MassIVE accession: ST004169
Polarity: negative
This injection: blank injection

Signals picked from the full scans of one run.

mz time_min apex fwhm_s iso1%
222.041 0.09 1.7e6 7 -
124.993 0.22 6.8e5 42 -
164.016 0.39 2.2e5 53 -
106.040 0.48 3.1e5 15 -
109.003 0.51 5.8e6 35 -
149.987 0.58 4.5e5 39 -
208.015 0.58 3.5e5 47 -
125.003 0.67 5.0e5 55 -
194.019 0.67 2.5e5 12 -
106.039 0.74 9.3e5 8 -
222.041 0.81 7.3e5 24 -
149.987 0.94 4.5e5 49 -
164.016 1.03 2.3e5 45 -
136.019 1.07 2.4e5 46 -
194.019 1.07 2.3e5 12 -
164.003 1.10 2.3e5 54 -
137.011 1.17 3.1e5 24 -
194.018 1.27 2.6e5 18 -
83.024 1.37 1.0e6 8 -
106.039 1.37 8.4e5 10 -
125.003 1.37 4.8e5 36 -
160.510 1.37 4.1e5 39 -
124.993 1.43 6.1e5 34 -
149.987 1.46 4.7e5 30 -
208.015 1.46 3.5e5 111 -
164.016 1.57 2.3e5 8 -
166.053 1.60 6.4e6 37 -
311.167 1.60 8.7e5 12 -
292.083 1.60 7.6e5 10 -
325.183 1.60 5.7e5 10 -
265.147 1.60 3.2e5 10 -
339.198 1.60 3.1e5 8 -
297.151 1.60 2.2e5 12 -
447.062 1.64 4.7e5 10 -
149.999 1.64 4.5e5 38 -
447.132 1.64 3.1e5 10 -
313.077 1.67 3.9e6 10 -
185.993 1.67 3.1e6 12 8
373.043 1.67 1.0e6 10 31
311.098 1.67 7.7e5 12 -
